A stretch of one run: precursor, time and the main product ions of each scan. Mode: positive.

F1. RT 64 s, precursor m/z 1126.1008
<mz_values>188.0694 189.0746 205.0964 206.1002 677.9725 789.9894 922.0126 923.0218 924.0243</mz_values>
<intensity_values>61 6 100 11 1 2 32 5 1</intensity_values>

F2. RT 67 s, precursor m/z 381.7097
<mz_values>91.0530 101.0762 110.0670 129.1025 136.0778 156.0775 173.0930 188.0708 189.0829 207.1124 211.1518 215.1357 235.0983 239.1511 270.1449 292.1269 343.2216 380.1900</mz_values>
<intensity_values>8 9 8 11 22 43 10 21 11 8 9 7 12 14 15 14 8 100</intensity_values>

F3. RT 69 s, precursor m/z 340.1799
<mz_values>110.0697 115.0825 147.0715 155.0905 186.0852 188.0726 226.1143 227.0971 244.1286 245.1380 248.1073 249.1005 260.1158 266.1211 271.1673 288.0981 305.1332 323.1544</mz_values>
<intensity_values>26 9 24 18 15 9 12 28 100 21 9 12 16 50 9 12 13 31</intensity_values>

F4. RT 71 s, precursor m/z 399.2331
<mz_values>112.0886 116.0697 156.0728 158.0942 159.0916 175.1137 188.0680 189.0724 197.1285 205.0968 225.1234 229.1169 229.1490 230.1175 254.1508 380.1773 383.2119 399.2328</mz_values>
<intensity_values>3 3 3 10 3 14 16 2 11 11 2 2 2 3 2 2 2 100</intensity_values>

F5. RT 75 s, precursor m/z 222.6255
<mz_values>84.0434 120.0784 121.0818 130.0156 130.0512 131.0538 132.0732 169.1274 173.1275 180.0746 184.0821 185.1651 189.1335 199.1040 201.1190 214.1686 221.0806 221.1043</mz_values>
<intensity_values>19 25 13 18 100 17 14 20 58 14 17 13 18 15 30 23 14 16</intensity_values>

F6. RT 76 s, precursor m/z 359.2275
<mz_values>86.0963 110.0706 133.0591 159.1102 183.1060 185.1640 199.1798 208.1033 213.1573 227.1731 228.1684 242.1442 243.1625 244.1305 246.1448 339.2062 357.2138 359.2292</mz_values>
<intensity_values>21 12 27 14 16 12 71 12 19 100 27 32 19 20 22 23 69 42</intensity_values>

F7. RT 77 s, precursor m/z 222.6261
<mz_values>88.0421 91.9951 102.0625 120.0823 129.1003 130.0505 165.0584 173.0722 173.1264 177.0961 185.0850 185.1648 196.1357 201.1219 202.1171 211.1398 213.0936 213.1602</mz_values>
<intensity_values>24 28 29 57 47 100 37 32 87 25 35 25 26 28 29 31 33 50</intensity_values>

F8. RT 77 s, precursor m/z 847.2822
<mz_values>199.0669 229.1534 244.1277 258.1090 259.1075 276.1270 281.1245 282.1031 296.0565 328.1093 438.1635 439.1453 474.1821 586.2048 701.2145 749.3192 808.0066 847.2866</mz_values>
<intensity_values>15 11 18 14 19 26 18 11 10 41 12 11 40 11 13 18 34 100</intensity_values>

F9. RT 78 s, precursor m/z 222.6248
<mz_values>84.0452 84.0777 88.0357 115.0915 120.0807 130.0500 131.0470 132.1066 173.0973 173.1275 174.1170 175.0559 181.1015 183.1275 185.1601 199.1047 201.1194 202.1351</mz_values>
<intensity_values>26 9 26 18 13 100 21 13 16 68 14 13 10 10 18 21 37 12</intensity_values>

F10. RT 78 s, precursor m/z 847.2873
<mz_values>165.1019 229.1499 259.1091 276.1145 276.1348 282.1021 310.1137 328.1241 345.1173 345.1552 439.1541 444.2386 456.1809 474.1863 603.2429 749.3026 808.0040 847.2846</mz_values>
<intensity_values>7 17 14 11 15 7 9 15 8 13 12 10 8 22 9 10 28 100</intensity_values>

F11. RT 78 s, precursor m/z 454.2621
<mz_values>110.0686 116.0706 129.1017 180.0768 211.1046 215.0881 215.1388 223.1120 228.1340 229.1186 229.1543 230.1195 240.1363 244.1298 266.1241 436.2359 452.1564 454.2632</mz_values>
<intensity_values>9 9 11 18 16 5 81 5 29 20 37 6 9 84 7 10 5 100</intensity_values>

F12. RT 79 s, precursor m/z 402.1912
<mz_values>84.0810 102.0401 129.1011 130.0494 148.0570 173.0887 181.1244 217.0836 229.1209 230.1121 235.0951 240.1322 327.1636 332.1434 345.1739 373.1778 393.1725 400.2299</mz_values>
<intensity_values>26 24 23 40 73 34 29 20 24 19 100 29 22 75 19 19 21 75</intensity_values>

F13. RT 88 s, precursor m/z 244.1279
<mz_values>91.0545 97.0777 104.0514 120.0735 129.0826 129.0993 130.0506 147.0741 147.1116 183.1116 186.0815 217.1319 226.1278 227.1296 227.1790 229.1131 242.1555 244.1273</mz_values>
<intensity_values>9 9 22 8 17 12 15 12 29 20 9 29 16 8 9 23 11 100</intensity_values>

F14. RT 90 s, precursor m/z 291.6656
<mz_values>84.0444 129.0619 129.1022 132.0641 166.0861 171.0756 177.0700 188.0733 195.0392 201.0990 215.1377 227.1180 240.0897 240.1325 244.1252 245.1442 247.1109 283.1505</mz_values>
<intensity_values>31 16 45 38 22 23 15 21 23 39 100 18 18 69 16 18 29 22</intensity_values>

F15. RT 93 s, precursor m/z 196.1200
<mz_values>98.9896 115.0811 120.0226 120.0821 121.0875 124.1113 129.0885 129.1076 133.1008 147.1102 147.9900 167.1095 179.1200 181.1284</mz_values>
<intensity_values>24 11 20 100 17 29 16 32 14 13 14 15 15 15</intensity_values>

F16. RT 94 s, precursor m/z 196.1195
<mz_values>84.0737 113.0581 120.0796 121.0873 130.0701 130.0874 146.0619 147.1120 154.0710 169.1289 180.1037 196.1173</mz_values>
<intensity_values>29 15 100 20 23 28 22 43 14 30 17 36</intensity_values>

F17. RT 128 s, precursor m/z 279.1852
<mz_values>84.0797 86.0956 116.0695 117.0740 129.1020 185.1644 197.1641 208.1560 210.1574 212.1372 213.1587 230.1493 231.1521 256.1639 263.1751 267.1785 270.1832 279.1863</mz_values>
<intensity_values>3 2 100 6 22 4 2 2 4 3 3 22 4 9 3 3 4 5</intensity_values>

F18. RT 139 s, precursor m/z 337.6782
<mz_values>130.0494 143.1176 144.1231 147.0751 155.0816 171.1134 172.1122 215.1410 227.0981 228.1034 233.1297 234.1277 244.0696 244.1269 245.1310 246.1319 261.1230 268.1693</mz_values>
<intensity_values>8 57 4 7 3 37 4 2 12 3 17 2 3 100 12 3 7 3</intensity_values>

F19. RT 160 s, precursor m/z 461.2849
<mz_values>86.0934 102.0530 110.0708 178.1374 183.1467 211.1417 223.1539 224.1550 229.1537 230.1600 244.1304 251.1480 252.1464 263.1396 360.1911 433.2886 459.2533 461.2858</mz_values>
<intensity_values>5 5 16 12 8 5 45 5 55 8 5 63 5 9 6 5 6 100</intensity_values>

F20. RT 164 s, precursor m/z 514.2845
<mz_values>120.0799 155.0714 169.1334 201.1276 215.1413 229.1532 230.1549 240.1111 244.1271 247.1471 255.1248 263.1011 268.1624 286.1287 300.1533 316.1285 326.2098 512.3163</mz_values>
<intensity_values>5 6 5 4 10 100 9 4 6 4 3 3 4 5 4 4 3 7</intensity_values>

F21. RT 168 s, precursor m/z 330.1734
<mz_values>116.0704 120.0663 148.0588 171.1159 181.1012 183.1447 185.1690 195.1120 196.0970 216.1077 217.1273 227.0969 244.1298 245.1145 246.1170 268.1658 295.1504 328.2211</mz_values>
<intensity_values>44 16 27 23 17 15 15 23 20 21 21 14 17 100 27 46 14 42</intensity_values>

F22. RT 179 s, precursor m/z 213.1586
<mz_values>86.0550 87.0980 140.1506 168.1359 187.1287 197.0691</mz_values>
<intensity_values>74 78 71 82 100 71</intensity_values>

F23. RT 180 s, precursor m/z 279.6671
<mz_values>120.0809 121.0805 166.0846 167.0921 167.1120 169.1323 171.1493 172.1511 183.1264 195.1052 197.1260 199.1081 199.1447 201.1302 202.1329 234.1584 263.1375 264.1390</mz_values>
<intensity_values>100 6 38 6 7 15 56 7 7 13 13 7 59 7 7 7 25 7</intensity_values>

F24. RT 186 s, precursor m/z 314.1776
<mz_values>86.0965 116.0684 120.0815 155.0786 164.1095 177.1024 183.1489 184.1519 185.1342 211.1389 217.1318 218.1368 219.1148 229.1561 230.1639 245.1280 246.1293 302.1433</mz_values>
<intensity_values>18 9 21 9 7 6 6 6 6 7 100 6 6 22 5 75 9 19</intensity_values>

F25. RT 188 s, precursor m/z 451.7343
<mz_values>120.0810 183.1500 184.1068 201.1210 207.1113 212.1022 213.1210 217.0958 229.1534 230.1555 235.1096 309.1468 326.1650 332.1307 334.1496 350.1339 435.2201 440.2499</mz_values>
<intensity_values>18 5 5 5 7 11 12 5 100 10 6 6 5 5 5 21 10 16</intensity_values>

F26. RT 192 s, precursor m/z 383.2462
<mz_values>86.0971 116.0689 147.0775 169.1321 183.1497 185.1636 197.1285 211.1418 213.1598 214.1615 227.1027 229.1502 244.1275 245.1313 282.2147 310.2106 326.2409 327.2416</mz_values>
<intensity_values>7 4 12 11 3 32 7 10 34 3 9 5 100 12 4 7 5 3</intensity_values>

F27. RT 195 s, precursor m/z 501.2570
<mz_values>116.0706 136.0751 155.0815 173.1250 183.1452 185.0825 197.1263 213.0855 215.1385 226.1145 229.1508 230.1131 231.1086 247.1440 337.2207 340.1560 453.2464 497.2679</mz_values>
<intensity_values>51 12 8 16 15 5 5 13 37 10 18 100 7 8 6 13 6 7</intensity_values>

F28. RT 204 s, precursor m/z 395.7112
<mz_values>86.0984 116.0692 132.1030 136.0754 166.0605 201.1133 217.1290 229.1547 233.1211 237.1328 245.1243 261.1221 262.1252 286.1730 302.1455 318.1546 350.2047 376.2066</mz_values>
<intensity_values>13 11 6 8 9 7 11 100 10 14 11 32 10 14 7 7 13 8</intensity_values>

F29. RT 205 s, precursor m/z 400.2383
<mz_values>116.0527 116.0691 118.0822 132.0994 169.1343 183.1055 185.1618 197.0781 213.1266 213.1594 226.1244 227.1086 229.1598 235.0871 244.1328 247.1558 266.1671 375.1687</mz_values>
<intensity_values>29 100 34 22 28 27 33 19 26 46 19 25 20 25 24 28 20 23</intensity_values>

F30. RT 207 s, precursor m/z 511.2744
<mz_values>116.0697 171.1462 199.1407 217.1293 227.1031 229.1505 239.1361 245.1129 246.1174 255.1302 283.1264 284.1310 342.1819 368.2189 396.2116 397.2154 455.2604 511.2761</mz_values>
<intensity_values>54 17 26 11 8 12 10 100 11 9 60 9 7 14 49 14 12 22</intensity_values>

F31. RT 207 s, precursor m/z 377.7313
<mz_values>116.0701 180.0804 183.1477 197.1265 217.1300 225.1688 229.1541 230.1544 231.1595 240.1689 263.1324 265.1610 266.1682 282.1899 283.1909 290.1360 296.1881 376.1678</mz_values>
<intensity_values>18 7 13 10 12 6 100 14 6 8 16 10 7 15 7 21 9 6</intensity_values>

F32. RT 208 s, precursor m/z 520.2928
<mz_values>120.0801 171.1493 195.1113 199.1436 217.1330 241.1139 245.1255 259.1276 260.1309 261.1279 342.1783 387.1863 421.2226 421.7293 427.2677 455.2636 456.2620 472.2885</mz_values>
<intensity_values>4 22 7 20 7 4 12 100 12 4 14 4 7 4 5 10 5 5</intensity_values>

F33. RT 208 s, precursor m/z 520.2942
<mz_values>116.0708 171.1490 195.1146 199.1431 200.1432 215.1398 217.1323 229.1515 241.1193 245.1232 246.1275 259.1270 260.1321 342.1808 358.2090 387.1951 427.2672 455.2703</mz_values>
<intensity_values>4 20 4 26 3 5 9 8 5 11 4 100 9 14 7 4 4 8</intensity_values>

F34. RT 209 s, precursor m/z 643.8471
<mz_values>183.1473 199.1068 208.0710 211.1412 216.1202 227.1034 229.1208 229.1516 245.1158 279.1683 319.2121 326.1725 326.2058 342.1797 344.1806 345.1850 455.2539 583.3148</mz_values>
<intensity_values>17 13 10 13 10 31 10 12 14 10 10 8 14 20 100 23 12 17</intensity_values>

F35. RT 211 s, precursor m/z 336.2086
<mz_values>86.0972 120.0813 121.0843 126.0518 132.1015 133.1061 167.1143 171.1484 172.1543 183.1295 195.1121 199.1452 212.1374 217.1335 245.1272 279.1681 296.1947 314.1853</mz_values>
<intensity_values>26 100 16 7 98 8 11 49 15 9 22 60 8 32 21 13 8 10</intensity_values>

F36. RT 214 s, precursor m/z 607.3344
<mz_values>183.1475 185.1662 199.0682 213.1565 217.1379 227.0953 229.1552 230.1157 231.1139 244.1270 331.1589 337.2174 360.1901 365.2179 594.3171 604.3275 605.2983 605.3311</mz_values>
<intensity_values>37 23 15 25 15 15 44 100 31 18 16 25 27 21 16 28 17 22</intensity_values>

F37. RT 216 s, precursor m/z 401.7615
<mz_values>110.0699 166.0543 183.1494 211.1452 223.1565 229.1544 230.1611 231.1501 233.1369 234.1206 245.1267 249.0966 251.1502 252.1559 261.1323 364.2337 376.1982 377.1928</mz_values>
<intensity_values>7 6 8 6 7 100 14 5 6 10 6 6 33 12 7 25 6 6</intensity_values>

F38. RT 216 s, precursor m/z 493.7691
<mz_values>116.0698 136.0749 215.1377 217.1306 229.1531 230.1511 235.1459 240.1679 245.1274 252.1324 263.1360 337.2213 360.1965 365.2191 383.2232 399.2013 400.2106 480.2824</mz_values>
<intensity_values>100 19 11 11 44 10 23 8 20 9 33 14 8 11 8 9 8 10</intensity_values>

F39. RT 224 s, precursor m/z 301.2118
<mz_values>112.0764 141.1470 167.0398 175.1049 176.1046 185.0754 186.1476 187.1396 213.0665 214.0686 242.1685 243.1815 256.1211 283.0820 283.2049 284.2004 299.1797 299.2286</mz_values>
<intensity_values>55 20 20 100 22 36 35 14 29 18 17 22 18 15 41 18 18 14</intensity_values>

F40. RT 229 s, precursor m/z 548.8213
<mz_values>116.0702 132.0974 169.1335 197.1287 202.1141 217.1329 229.1536 230.1148 245.1308 279.1727 296.1979 342.1837 376.2252 395.2629 409.2021 473.2730 474.2802 525.3027</mz_values>
<intensity_values>6 10 11 12 9 7 7 14 7 10 19 7 14 7 6 100 17 10</intensity_values>

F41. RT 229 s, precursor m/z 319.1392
<mz_values>105.0685 116.0740 158.1063 168.1122 175.0549 194.1173 199.0891 201.0559 216.1444 218.1143 231.1210 233.1492 244.1551 262.1260 277.1256 300.1193 317.1353 319.1417</mz_values>
<intensity_values>11 16 15 13 15 17 11 14 15 12 23 15 13 12 33 13 15 100</intensity_values>

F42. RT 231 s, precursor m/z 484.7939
<mz_values>86.0968 120.0828 132.1020 133.1017 147.0555 197.1295 200.1062 215.1427 229.1463 245.1311 261.1373 265.9656 279.1729 298.1718 376.2231 397.2436 398.2530 473.2782</mz_values>
<intensity_values>69 38 74 22 23 53 30 24 55 26 30 24 35 71 23 100 30 58</intensity_values>

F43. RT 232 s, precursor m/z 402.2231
<mz_values>116.0590 117.0787 167.1187 183.1497 196.0779 201.0386 215.1337 225.1258 243.1301 255.1072 283.1601 295.2134 311.1474 358.1981 367.1057 384.1625 400.1515 402.2289</mz_values>
<intensity_values>42 28 25 21 21 22 28 35 100 24 43 26 33 25 21 25 27 67</intensity_values>

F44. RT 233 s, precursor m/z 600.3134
<mz_values>116.0683 179.0565 183.1500 191.0555 211.1435 229.1519 230.1109 245.1343 247.1163 248.1169 263.1344 275.1103 326.2086 360.1785 372.1655 485.2485 486.2532 600.3085</mz_values>
<intensity_values>18 20 31 14 33 35 22 19 100 18 23 50 50 22 56 90 24 48</intensity_values>

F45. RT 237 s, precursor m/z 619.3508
<mz_values>116.0670 118.0874 172.0715 223.1068 229.1560 230.1120 244.1260 245.1132 271.1404 272.1385 340.1575 344.1816 439.2334 477.9923 483.2513 540.0033 570.3057 619.3525</mz_values>
<intensity_values>31 19 99 58 32 55 33 24 100 19 31 32 41 19 19 52 32 40</intensity_values>

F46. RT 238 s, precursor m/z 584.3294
<mz_values>143.0809 183.1463 213.1572 215.1396 227.1013 242.1461 245.1248 247.0922 263.1458 326.1906 342.1780 343.1843 344.1806 345.1866 360.1906 361.2067 409.2607 584.3312</mz_values>
<intensity_values>23 15 23 16 26 25 24 17 18 35 26 21 64 28 100 17 20 38</intensity_values>

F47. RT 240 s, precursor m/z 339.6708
<mz_values>116.0649 117.0718 124.0756 143.1172 171.1141 194.0610 212.1275 235.1456 243.1567 244.1297 258.0630 282.7764 283.9133 294.1524 300.1850 325.1338 326.1417 338.1655</mz_values>
<intensity_values>100 32 17 26 18 16 23 19 16 65 29 16 17 27 16 60 29 29</intensity_values>

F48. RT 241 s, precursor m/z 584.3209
<mz_values>183.1465 195.1104 211.1422 212.1327 229.1525 230.0950 231.1235 232.1231 244.1357 259.0859 259.1155 263.1348 273.1447 326.2046 357.1736 360.1945 469.2597 525.3143</mz_values>
<intensity_values>78 17 44 16 14 19 88 17 16 19 57 16 14 100 23 15 73 14</intensity_values>

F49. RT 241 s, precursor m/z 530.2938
<mz_values>120.0612 127.0846 129.0663 148.0520 183.1526 229.1227 229.1531 244.1268 255.1124 255.1265 283.1002 310.1674 344.1703 350.0578 376.2204 382.1805 527.3148 530.2947</mz_values>
<intensity_values>12 12 11 11 11 12 100 12 30 34 23 11 14 11 18 12 15 32</intensity_values>

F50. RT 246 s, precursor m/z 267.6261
<mz_values>95.0873 110.0701 111.0712 162.1111 166.0620 167.0616 168.0567 169.0585 185.0668 190.1316 195.0596 203.0254 209.0964 212.0785 213.0702 221.1336 223.1539 227.1135</mz_values>
<intensity_values>12 100 11 13 11 34 15 15 66 13 12 15 13 22 31 13 21 18</intensity_values>

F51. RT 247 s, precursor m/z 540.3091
<mz_values>116.0704 120.0718 132.1019 183.1473 203.1289 211.1441 227.0824 229.1554 262.1699 308.1934 323.1943 342.1831 358.1829 376.2254 409.2025 433.1747 473.2756 475.2767</mz_values>
<intensity_values>100 23 44 22 30 25 27 46 27 23 24 33 23 23 51 29 65 26</intensity_values>

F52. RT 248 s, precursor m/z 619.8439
<mz_values>159.1141 177.0978 186.1236 229.1530 245.1139 267.9443 268.1714 271.1357 285.9492 298.1760 326.1983 332.1371 341.1403 359.1512 360.1927 393.9743 413.9751 455.9942</mz_values>
<intensity_values>41 37 100 42 62 51 44 48 43 34 40 35 39 34 38 35 37 34</intensity_values>

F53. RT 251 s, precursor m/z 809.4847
<mz_values>183.1517 217.1408 218.1240 224.1022 245.1265 263.1343 309.2074 331.1602 342.1486 342.1790 345.1720 360.1945 376.2239 473.2741 474.2816 475.2748 638.3353 751.4357</mz_values>
<intensity_values>13 10 7 6 10 6 8 6 7 11 7 11 11 100 35 7 6 8</intensity_values>

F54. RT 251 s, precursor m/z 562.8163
<mz_values>116.0679 157.0738 171.1116 171.1449 185.0905 195.1072 199.1030 227.1054 229.1171 229.1547 245.1172 272.1664 337.2253 339.1984 342.1791 344.1803 455.2611 472.2367</mz_values>
<intensity_values>100 27 25 39 41 41 39 41 40 76 83 32 26 28 87 97 38 32</intensity_values>

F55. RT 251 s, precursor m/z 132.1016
<mz_values>86.0916 132.0994</mz_values>
<intensity_values>25 100</intensity_values>

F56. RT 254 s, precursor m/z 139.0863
<mz_values>92.0483 96.0669 109.0781 110.0967 121.0761 122.8643 139.0886</mz_values>
<intensity_values>11 11 14 9 16 4 100</intensity_values>

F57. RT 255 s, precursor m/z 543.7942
<mz_values>116.0649 118.0929 178.0522 185.1122 186.9870 229.1469 230.1138 230.1400 244.0728 261.1383 266.1413 295.0991 326.1951 331.1466 335.0316 359.1911 384.0276 409.1707</mz_values>
<intensity_values>50 25 26 35 29 100 27 28 26 66 33 25 29 27 25 39 25 31</intensity_values>

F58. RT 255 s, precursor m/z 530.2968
<mz_values>110.0635 116.0671 164.0327 184.1546 197.1335 201.1429 215.1404 224.1544 229.1562 248.0919 279.1335 302.1454 342.1855 372.1475 451.2298 466.1848 471.2764 528.2811</mz_values>
<intensity_values>21 17 22 22 19 24 34 23 100 19 18 32 18 18 19 18 20 43</intensity_values>

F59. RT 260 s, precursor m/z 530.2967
<mz_values>105.0351 117.0751 155.0831 166.0909 169.0756 183.1510 229.1565 230.1524 233.1243 240.1437 245.1364 264.1662 267.1350 271.0999 299.1310 417.2224 435.2160 459.2520</mz_values>
<intensity_values>21 30 40 23 25 24 100 37 30 22 30 26 34 27 26 24 33 24</intensity_values>

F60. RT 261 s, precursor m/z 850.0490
<mz_values>175.9926 193.1543 229.1532 231.1507 244.1292 266.1355 281.1666 299.9332 308.1989 340.1218 344.1832 583.9620 675.9674 694.0105 807.9369 808.0073 809.0104 850.0522</mz_values>
<intensity_values>11 11 11 18 20 10 13 22 12 10 20 12 30 11 12 100 24 26</intensity_values>

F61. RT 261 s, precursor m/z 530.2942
<mz_values>120.0824 155.0814 188.0599 200.0612 229.0930 229.1489 239.1284 255.1140 265.9257 300.1302 302.1598 303.1503 314.0552 358.1198 366.2001 407.1431 528.2803 530.2923</mz_values>
<intensity_values>19 21 14 30 15 100 19 14 16 25 18 14 15 30 18 16 16 58</intensity_values>

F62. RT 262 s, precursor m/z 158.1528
<mz_values>158.0553 158.0980 158.1231 158.1531</mz_values>
<intensity_values>12 8 7 100</intensity_values>

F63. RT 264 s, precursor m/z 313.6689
<mz_values>116.0702 154.1637 165.1214 183.1177 183.1524 185.1320 189.0600 190.0913 199.1629 204.0582 206.0559 211.1460 231.1227 273.1316 274.1406 295.2269 301.1322 302.1374</mz_values>
<intensity_values>100 4 4 5 10 4 5 5 4 4 12 11 5 61 20 5 24 13</intensity_values>

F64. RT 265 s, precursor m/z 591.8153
<mz_values>105.0704 148.0586 195.1107 210.1028 227.1180 229.1268 245.0780 245.1160 246.1090 257.1276 310.1926 328.2031 342.1783 358.2054 456.2910 472.3053 473.2594 561.2949</mz_values>
<intensity_values>11 22 17 13 12 18 24 100 16 12 12 21 25 19 11 15 15 15</intensity_values>

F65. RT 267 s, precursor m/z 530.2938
<mz_values>120.0812 127.0792 136.0764 229.1329 229.1544 244.1159 246.1219 249.1447 252.1401 326.2082 337.1115 341.1328 376.2223 389.2488 420.0998 437.2539 502.2557 530.2958</mz_values>
<intensity_values>23 20 22 39 75 27 20 26 24 31 22 21 20 21 20 20 23 100</intensity_values>

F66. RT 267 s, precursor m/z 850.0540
<mz_values>211.1411 229.1575 230.1166 245.0681 292.0589 326.2161 379.1993 437.2142 543.9560 543.9812 619.2714 674.3163 675.9667 807.9181 807.9949 808.9869 847.9371 850.0484</mz_values>
<intensity_values>13 14 22 15 14 22 14 14 16 14 15 14 15 23 100 37 13 44</intensity_values>

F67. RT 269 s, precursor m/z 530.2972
<mz_values>120.0597 126.0895 132.0538 169.0907 183.1409 226.0900 227.0978 229.1488 230.1535 255.1009 273.1991 312.1895 325.1464 326.1972 344.9750 364.1374 528.2596 530.2916</mz_values>
<intensity_values>21 35 35 24 42 38 32 100 30 23 29 23 22 25 26 24 23 56</intensity_values>

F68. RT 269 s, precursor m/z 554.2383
<mz_values>169.1314 185.0732 217.1931 229.1579 230.1120 245.1270 264.0772 264.1119 265.1104 280.1449 292.1079 293.1120 308.1443 309.1455 320.1288 326.1909 419.1229 526.2686</mz_values>
<intensity_values>18 24 17 22 40 26 26 43 37 53 100 32 23 21 18 22 17 27</intensity_values>

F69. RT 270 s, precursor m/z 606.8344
<mz_values>199.1087 227.1011 229.1708 245.1225 246.1191 259.1715 287.1788 288.1773 326.1717 342.1819 344.1826 345.1895 348.1165 427.2649 472.3078 489.2351 583.3179 584.3261</mz_values>
<intensity_values>17 23 8 27 8 21 12 9 8 21 100 16 9 12 12 10 26 14</intensity_values>

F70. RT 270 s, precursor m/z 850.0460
<mz_values>200.1263 217.1211 226.1415 229.9016 245.9476 264.8189 323.1258 364.1851 563.9656 573.9897 614.2612 615.0682 655.9985 675.9392 706.3322 807.8310 808.0026 808.9980</mz_values>
<intensity_values>8 9 9 13 13 11 11 9 14 11 11 11 10 9 10 8 100 26</intensity_values>

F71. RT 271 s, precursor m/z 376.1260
<mz_values>88.0371 116.0786 167.0614 168.0644 168.9363 185.0735 195.0369 212.0419 213.0592 231.1090 261.1878 261.2311 330.1261 331.1179 332.1283 341.2043 374.0619 376.1273</mz_values>
<intensity_values>15 14 34 17 13 29 12 13 18 13 32 16 74 20 17 13 13 100</intensity_values>

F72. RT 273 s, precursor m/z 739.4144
<mz_values>178.0605 183.1469 229.1541 230.1611 236.1349 264.1338 273.1310 274.1340 301.1298 302.1324 344.1671 398.1813 439.2933 440.2964 483.2781 511.2523 512.2594 739.4142</mz_values>
<intensity_values>12 12 100 16 22 32 55 19 56 14 15 37 45 13 12 54 27 22</intensity_values>

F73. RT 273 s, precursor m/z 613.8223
<mz_values>120.0822 131.0859 147.1162 204.1303 226.1273 230.1150 263.1111 289.0967 307.1050 307.2000 310.1709 334.1707 357.0671 392.1966 420.2031 421.1792 469.2998 567.2583</mz_values>
<intensity_values>100 27 26 23 24 34 39 27 52 24 34 25 26 40 62 36 28 25</intensity_values>

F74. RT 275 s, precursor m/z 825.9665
<mz_values>196.1151 211.1375 229.1508 240.1309 279.1332 292.1010 329.2258 337.8906 384.9369 449.1459 451.2050 500.1990 511.2704 555.9849 583.3033 634.3713 638.3715 694.9490</mz_values>
<intensity_values>59 72 100 79 58 73 64 75 73 64 61 73 64 72 59 67 60 78</intensity_values>

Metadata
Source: Staphylococcus epidermidis
Acquired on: maXis
Study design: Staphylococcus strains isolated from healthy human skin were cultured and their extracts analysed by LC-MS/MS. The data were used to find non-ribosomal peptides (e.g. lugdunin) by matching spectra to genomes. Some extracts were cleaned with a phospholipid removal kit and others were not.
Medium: Tryptic Soy Broth
Setting: healthy human skin isolate
Material: bacterial culture supernatant extract
Extract: methanol
Study: Staphylococcus healthy skin isolates
